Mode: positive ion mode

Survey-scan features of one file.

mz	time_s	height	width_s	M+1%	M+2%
473.359	970	1.0e2	10	-	-
527.426	970	1.0e2	6	-	-
528.541	970	7.0e1	10	-	-
408.354	970	7.0e1	9	-	-
555.434	970	6.8e1	11	-	-
458.358	970	4.8e1	2	-	-
509.362	970	3.6e1	6	-	-
605.559	970	1.5e2	9	-	-
674.633	970	1.2e2	9	-	-
491.423	970	1.1e2	29	-	-
596.496	970	7.6e1	5	-	-
499.490	970	6.6e1	4	-	-
441.416	970	4.7e1	5	-	-
561.499	971	1.5e2	25	-	-
529.419	971	1.4e2	32	-	-
501.396	971	9.1e1	11	-	-
456.442	971	7.8e1	6	-	-
319.294	971	6.5e1	4	-	-
354.286	971	6.4e1	21	-	-
365.285	971	5.9e1	12	-	-
469.348	971	5.7e1	3	-	-
791.569	971	4.5e1	6	-	-
678.243	971	4.0e1	4	-	-
645.488	971	3.7e1	5	-	-
685.511	971	1.5e2	9	-	-
660.617	971	1.3e2	13	-	-
621.595	971	1.3e2	6	-	-
487.370	971	1.1e2	17	-	-
527.523	971	8.5e1	10	-	-
611.608	971	7.3e1	13	-	-
673.621	971	6.6e1	5	-	-
486.493	971	4.9e1	15	-	-
563.522	972	1.5e2	4	-	-
533.468	972	1.2e2	25	-	-
635.604	972	1.1e2	15	-	-
629.543	972	1.0e2	6	-	-
465.324	972	7.4e1	4	-	-
568.463	972	7.3e1	6	-	-
555.442	972	6.4e1	8	-	-
460.375	972	5.9e1	6	-	-
716.541	972	5.6e1	9	-	-
795.527	972	3.5e1	4	-	-
547.482	972	1.5e2	18	-	-
609.597	972	1.1e2	9	-	-
652.648	972	9.4e1	4	-	-
627.536	972	8.6e1	5	-	-
338.337	972	5.9e1	16	-	-
499.501	972	5.8e1	8	-	-
724.649	972	4.8e1	3	-	-
920.685	972	4.7e1	10	-	-
375.265	972	3.6e1	7	-	-
378.306	972	3.5e1	4	-	-
428.412	972	3.5e1	7	-	-
650.633	973	1.5e2	24	44	-
584.494	973	1.4e2	7	-	-
589.526	973	1.4e2	9	-	-
597.491	973	7.4e1	4	-	-
407.333	973	5.8e1	19	-	-
691.664	973	5.2e1	12	-	-
706.688	973	4.8e1	3	-	-
921.678	973	4.5e1	3	-	-
413.375	973	3.9e1	3	-	-
396.331	973	1.4e2	52	-	-
502.424	973	1.1e2	8	-	-
464.406	973	1.1e2	9	-	-
643.550	973	1.0e2	4	-	-
491.420	973	9.9e1	4	-	-
380.319	973	9.0e1	22	-	-
746.550	973	9.0e1	9	-	-
686.638	973	6.6e1	6	-	-
644.475	973	5.3e1	8	-	-
704.534	973	4.6e1	4	-	-
458.352	973	4.0e1	3	-	-
658.488	974	1.2e2	5	-	-
658.610	974	1.1e2	23	57	-
638.544	974	7.5e1	5	-	-
640.645	974	5.2e1	6	-	-
431.330	974	4.7e1	12	-	-
747.536	974	4.6e1	6	-	-
402.286	974	4.6e1	16	-	-
223.987	974	4.5e1	7	-	-
705.505	974	4.4e1	5	-	-
730.700	974	3.8e1	5	-	-
921.700	974	3.5e1	3	-	-
638.634	974	1.2e2	20	-	-
661.614	974	9.8e1	8	-	-
688.649	974	9.3e1	9	62	-
473.364	974	9.2e1	12	-	-
394.335	974	7.2e1	5	-	-
610.169	974	4.2e1	7	-	-
512.403	975	1.1e2	25	-	-
599.502	975	1.0e2	8	-	-
613.511	975	9.6e1	3	-	-
574.412	975	8.2e1	7	-	-
515.418	975	8.0e1	7	-	-
704.683	975	6.9e1	17	-	-
421.345	975	6.9e1	15	-	-
460.373	975	6.6e1	23	-	-
556.567	975	6.0e1	4	-	-
714.565	975	5.6e1	3	-	-
732.693	975	4.3e1	4	-	-
369.314	975	3.8e1	4	-	-
736.611	975	3.8e1	5	-	-
243.881	975	3.5e1	6	-	-
684.587	975	1.1e2	13	-	-
637.627	975	8.1e1	7	-	-
461.376	975	7.5e1	4	-	-
352.300	975	4.9e1	10	-	-
577.398	975	4.4e1	7	-	-
738.631	975	3.6e1	6	-	-
215.125	975	3.4e1	5	-	-
556.455	976	1.5e2	4	-	-
596.595	976	1.5e2	5	-	-
633.592	976	1.4e2	20	-	-
633.143	976	1.2e2	3	-	-
517.437	976	1.0e2	3	-	-
467.421	976	9.6e1	5	-	-
501.404	976	8.0e1	4	-	-
514.420	976	7.0e1	9	-	-
593.146	976	6.6e1	3	-	-
570.584	976	6.5e1	13	-	-
363.288	976	4.4e1	8	-	-
438.384	976	1.6e2	29	-	-
615.516	976	1.3e2	5	-	-
647.601	976	1.1e2	13	-	-
621.598	976	1.1e2	3	-	-
455.388	976	1.1e2	3	-	-
617.571	976	1.0e2	6	-	-
481.433	976	9.5e1	3	-	-
488.409	976	7.9e1	6	-	-
661.622	976	7.3e1	6	-	-
696.615	976	7.0e1	13	-	-
223.065	976	7.0e1	3	-	-
653.544	976	5.5e1	6	-	-
381.312	976	4.6e1	3	-	-
353.284	976	4.4e1	7	-	-
406.339	976	4.4e1	3	-	-
403.292	976	4.2e1	4	-	-
656.563	977	1.4e2	3	-	-
545.458	977	1.3e2	21	-	-
583.584	977	1.0e2	30	-	-
476.405	977	9.8e1	19	-	-
366.310	977	9.7e1	7	-	-
690.658	977	8.4e1	7	-	-
616.451	977	6.6e1	3	-	-
368.306	977	4.7e1	10	-	-
417.302	977	4.2e1	5	-	-
624.623	977	1.2e2	4	-	-
674.642	977	1.1e2	3	-	-
411.353	977	9.1e1	12	-	-
419.322	977	5.2e1	6	-	-
410.347	978	1.5e2	24	-	-
531.439	978	1.3e2	4	-	-
631.571	978	1.3e2	19	-	-
513.399	978	1.2e2	15	-	-
555.552	978	1.1e2	12	-	-
657.568	978	9.9e1	10	-	-
489.402	978	8.7e1	8	-	-
611.520	978	8.7e1	4	-	-
425.363	978	8.2e1	5	-	-
367.300	978	7.6e1	16	-	-
515.410	978	7.5e1	5	-	-
456.443	978	6.9e1	6	-	-
355.292	978	6.4e1	19	-	-
409.351	978	5.2e1	9	-	-
498.384	978	1.2e2	12	-	-
585.494	978	1.0e2	4	-	-
461.370	978	9.4e1	7	-	-
692.664	978	8.6e1	5	-	-
617.441	978	5.4e1	3	-	-
625.638	978	4.9e1	4	-	-
626.546	979	1.4e2	10	-	-
649.623	979	8.8e1	8	-	-
964.702	979	7.5e1	6	-	-
426.389	979	7.1e1	16	-	-
415.291	979	6.6e1	4	-	-
500.505	979	6.5e1	8	-	-
352.295	979	5.3e1	6	-	-
754.676	979	4.2e1	5	-	-
439.379	979	8.3e1	5	-	-
668.575	979	7.6e1	6	-	-
513.512	979	7.1e1	6	-	-
964.686	979	7.0e1	5	-	-
471.353	979	5.4e1	8	-	-
654.248	979	5.0e1	3	-	-
673.639	979	4.4e1	3	-	-
571.459	980	1.2e2	6	-	-
635.602	980	8.4e1	4	-	-
448.372	980	7.5e1	5	-	-
645.236	980	7.0e1	2	-	-
472.369	980	5.2e1	8	-	-
182.965	980	4.8e1	6	-	-
470.356	980	3.9e1	5	-	-
512.399	980	1.1e2	3	-	-
487.375	980	1.1e2	8	-	-
556.562	980	8.1e1	11	-	-
568.449	980	6.1e1	3	-	-
595.578	981	1.4e2	18	-	-
411.353	981	8.3e1	6	-	-
429.308	981	6.5e1	13	-	-
